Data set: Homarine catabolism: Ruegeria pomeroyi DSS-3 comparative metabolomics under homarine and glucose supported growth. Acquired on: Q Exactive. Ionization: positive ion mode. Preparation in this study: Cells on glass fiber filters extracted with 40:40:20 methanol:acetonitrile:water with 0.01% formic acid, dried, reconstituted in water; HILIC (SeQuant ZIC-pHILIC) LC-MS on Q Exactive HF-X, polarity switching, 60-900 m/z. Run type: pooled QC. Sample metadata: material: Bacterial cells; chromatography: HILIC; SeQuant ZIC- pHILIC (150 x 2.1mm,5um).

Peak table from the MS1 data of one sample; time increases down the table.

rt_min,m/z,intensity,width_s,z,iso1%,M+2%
0.10,170.0270,1.1e5,4,-,-,-
0.10,226.0532,7.1e4,4,-,-,-
0.12,112.0631,1.3e5,3,-,-,-
0.12,391.2842,1.3e5,81,1,41,-
0.12,138.0662,1.2e5,5,-,-,-
0.12,113.0600,1.2e5,4,-,-,-
0.12,111.0669,1.2e5,5,-,-,-
0.12,69.0455,1.1e5,3,-,-,-
0.12,197.1035,1.1e5,5,-,-,-
0.12,202.1087,9.9e4,6,-,-,-
0.12,97.0401,8.2e4,5,-,-,-
0.12,85.0527,7.9e4,3,-,-,-
0.12,166.0976,7.2e4,4,-,-,-
0.12,66.0346,6.3e4,4,-,-,-
0.12,109.1015,6.0e4,4,-,-,-
0.12,70.0407,5.9e4,3,-,-,-
0.12,130.0976,4.9e4,5,-,-,-
0.12,127.0504,4.6e4,7,-,-,-
0.12,155.1067,2.8e4,6,-,-,-
0.12,157.0608,2.4e4,7,-,-,-
0.14,168.0689,1.3e5,5,-,-,-
0.14,153.0771,1.2e5,7,-,-,-
0.14,142.0976,1.2e5,5,-,-,-
0.14,115.1233,1.1e5,14,-,-,-
0.14,154.0975,1.0e5,5,-,-,-
0.14,117.0662,1.0e5,9,-,-,-
0.14,259.1475,1.0e5,8,1,28,-
0.14,138.1026,9.4e4,5,-,-,-
0.14,115.0869,9.2e4,7,-,-,-
0.14,122.0715,9.1e4,7,-,-,-
0.14,139.0866,9.0e4,5,-,-,-
0.14,152.0819,8.3e4,4,-,-,-
0.14,131.0817,8.3e4,5,-,-,-
0.14,98.0605,7.7e4,5,-,-,-
0.14,132.1020,7.7e4,10,-,-,-
0.14,103.0870,7.7e4,8,-,-,-
0.14,127.0617,7.6e4,8,-,-,-
0.14,89.0715,7.5e4,12,-,-,-
0.14,181.1085,7.5e4,6,-,-,-
0.14,157.0972,7.4e4,5,-,-,-
0.14,143.0815,7.3e4,8,-,-,-
0.14,151.0977,7.2e4,5,-,-,-
0.14,136.0871,7.1e4,4,-,-,-
0.14,316.2847,7.1e4,5,-,-,-
0.14,116.0822,6.8e4,5,-,-,-
0.14,155.0816,6.7e4,5,-,-,-
0.14,103.0506,6.7e4,6,-,-,-
0.14,154.1339,6.5e4,5,-,-,-
0.14,170.0926,6.4e4,5,-,-,-
0.14,130.0864,6.3e4,7,-,-,-
0.14,109.0764,6.3e4,30,-,-,-
0.14,168.1133,6.1e4,5,-,-,-
0.14,156.1133,6.1e4,6,-,-,-
0.14,153.0659,6.0e4,4,-,-,-
0.14,360.3113,6.0e4,5,-,-,-
0.14,162.0762,5.8e4,6,-,-,-
0.14,297.2423,5.6e4,6,-,-,-
0.14,129.1024,5.6e4,6,-,-,-
0.14,110.0604,5.5e4,10,-,-,-
0.14,169.1085,5.5e4,6,-,-,-
0.14,184.1082,5.2e4,7,-,-,-
0.14,156.0769,5.1e4,10,-,-,-
0.14,128.0708,4.9e4,6,-,-,-
0.14,332.2796,4.8e4,6,-,-,-
0.14,96.0449,4.8e4,11,-,-,-
0.14,117.1025,4.5e4,8,-,-,-
0.14,145.0973,4.5e4,6,-,-,-
0.14,168.0768,4.5e4,5,-,-,-
0.14,108.0560,4.3e4,5,-,-,-
0.14,198.1236,3.8e4,7,-,-,-
0.14,155.0928,3.6e4,7,-,-,-
0.14,131.1180,3.6e4,8,-,-,-
0.14,330.2641,3.4e4,7,-,-,-
0.14,144.0655,3.4e4,5,-,-,-
0.14,128.1072,3.2e4,5,-,-,-
0.14,142.0863,3.1e4,5,-,-,-
0.14,245.0956,2.7e4,8,-,-,-
0.14,142.0612,2.3e4,8,-,-,-
0.14,204.1236,2.1e4,10,-,-,-
0.15,88.0511,1.3e5,30,-,-,-
0.15,123.0918,1.2e5,22,-,-,-
0.15,130.0612,9.2e4,12,-,-,-
0.15,256.1325,7.4e4,4,-,-,-
0.15,113.0461,6.4e4,77,-,-,-
0.15,144.0768,5.2e4,11,-,-,-
0.15,160.0969,4.3e4,11,-,-,-
0.15,98.9846,3.5e4,60,-,-,-
0.15,312.2293,2.9e4,18,-,-,-
0.15,211.1078,2.5e4,11,-,-,-
0.17,257.1531,7.5e4,19,-,-,-
0.17,396.3949,5.2e4,7,-,-,-
0.17,270.1481,4.7e4,15,-,-,-
0.17,352.2594,3.6e4,6,-,-,-
0.18,286.2123,3.2e4,35,-,-,-
0.18,228.2323,2.3e4,21,-,-,-
0.18,117.1138,2.0e4,16,-,-,-
0.18,365.3162,1.4e4,37,-,-,-
0.21,358.2336,3.0e4,32,-,-,-
0.21,275.1173,2.2e4,14,-,-,-
0.21,161.1648,1.5e4,8,-,-,-
0.22,240.1705,1.4e4,53,-,-,-
0.24,296.0453,7.7e4,34,-,-,-
0.24,428.2756,5.0e4,40,-,-,-
0.24,708.5114,2.6e4,39,1,54,-
0.24,341.1035,1.9e4,34,-,-,-
0.24,164.1071,1.7e4,61,-,-,-
0.24,124.1033,1.6e4,58,-,-,-
0.25,60.0582,6.4e4,16,-,-,-
0.25,297.1920,2.4e4,18,-,-,-
0.25,148.0605,1.9e4,43,-,-,-
0.25,288.2532,1.4e4,52,-,-,-
0.27,151.0117,1.4e4,18,-,-,-
0.27,220.1697,1.3e4,10,-,-,-
0.29,273.2536,3.4e4,46,-,-,-
0.30,133.0635,2.1e4,14,-,-,-
0.32,107.9672,2.5e4,63,-,-,-
0.32,122.0603,2.4e4,45,-,-,-
0.32,160.9014,1.6e4,27,-,-,-
0.32,184.8890,1.6e4,45,-,-,-
0.34,136.0758,5.5e4,61,-,-,-
0.34,272.2583,1.4e4,57,-,-,-
0.34,144.0808,1.4e4,28,-,-,-
0.35,70.0658,1.2e5,67,-,-,-
0.35,89.1079,3.3e4,72,-,-,-
0.35,78.9563,2.2e4,60,-,-,-
0.35,309.0407,1.7e4,34,-,-,-
0.37,212.0328,1.9e4,58,-,-,-
0.37,174.1853,1.4e4,53,-,-,-
0.39,101.0795,1.4e4,53,-,-,-
0.40,62.9825,4.9e4,119,-,-,-
0.40,191.1279,1.6e4,57,-,-,-
0.40,166.0499,1.4e4,61,-,-,-
0.43,256.0590,1.5e4,53,-,-,-
0.45,137.0823,4.9e4,4,-,-,-
0.45,155.0928,2.1e4,9,-,-,-
0.45,150.1026,1.9e4,15,-,-,-
0.45,166.0863,1.6e4,55,-,-,-
0.47,108.0811,7.6e4,404,-,-,-
0.47,133.0634,2.6e4,8,-,-,-
0.49,258.2792,1.7e4,42,-,-,-
0.49,158.0965,1.5e4,50,-,-,-
0.50,60.0582,6.1e4,22,-,-,-
0.50,106.0655,2.0e4,38,-,-,-
0.50,162.1277,2.0e4,62,-,-,-
0.50,168.9461,1.6e4,29,-,-,-
0.52,141.0910,1.5e4,51,-,-,-
0.52,429.2789,1.4e4,32,-,-,-
0.52,166.9750,1.4e4,37,-,-,-
0.54,144.9275,6.2e4,64,-,-,-
0.55,122.0715,1.1e5,8,-,-,-
0.55,137.0820,7.2e4,4,-,-,-
0.55,136.0870,5.4e4,9,-,-,-
0.55,154.0975,4.7e4,8,-,-,-
0.55,145.0972,4.6e4,6,-,-,-
0.55,167.0928,3.6e4,5,-,-,-
0.55,141.0770,3.4e4,9,-,-,-
0.55,179.0927,2.8e4,6,-,-,-
0.55,71.0611,1.5e4,7,-,-,-
0.57,116.0821,2.0e4,5,-,-,-
0.57,165.0772,1.7e4,9,-,-,-
0.57,168.1132,1.6e4,16,-,-,-
0.57,189.1387,1.6e4,62,-,-,-
0.58,154.0444,1.4e4,58,-,-,-
0.60,134.0714,1.5e4,13,-,-,-
0.65,380.3368,1.8e4,56,-,-,-
0.66,162.1108,1.7e4,60,-,-,-
0.71,212.1645,1.4e4,29,-,-,-
0.73,137.0822,5.6e4,7,-,-,-
0.73,139.0975,1.9e4,14,-,-,-
0.76,165.1468,1.9e4,61,-,-,-
0.78,198.1279,2.6e4,63,-,-,-
0.78,182.1904,1.5e4,39,-,-,-
0.80,133.0635,2.3e4,17,-,-,-
0.81,60.0582,5.1e4,15,-,-,-
0.81,229.1992,1.9e4,35,-,-,-
0.83,367.3319,1.5e4,60,-,-,-
0.85,538.1633,1.8e4,56,-,-,-
0.86,165.1387,1.9e4,61,-,-,-
0.91,438.3789,1.5e4,58,-,-,-
0.93,127.0738,4.0e4,6,-,-,-
0.93,95.0497,1.4e4,44,-,-,-
0.93,217.1072,1.4e4,52,-,-,-
0.95,197.1284,1.5e4,50,-,-,-
0.95,244.1908,1.4e4,57,-,-,-
0.96,680.4798,1.8e4,38,-,-,-
1.00,153.0909,1.6e4,33,-,-,-
1.01,234.1340,1.7e4,19,-,-,-
1.03,204.1235,1.7e4,42,-,-,-
1.03,132.0558,1.4e4,45,-,-,-
1.04,122.0715,1.3e5,6,-,-,-
1.04,103.0870,1.1e5,5,-,-,-
1.04,154.0975,1.1e5,5,-,-,-
1.04,117.0661,9.9e4,6,-,-,-
1.04,145.0972,9.5e4,6,-,-,-
1.04,136.0869,9.0e4,6,-,-,-
1.04,151.0973,8.9e4,6,-,-,-
1.04,115.0869,7.8e4,5,-,-,-
1.04,139.0978,6.8e4,9,-,-,-
1.04,128.0820,6.4e4,6,-,-,-
1.04,89.0715,6.4e4,6,-,-,-
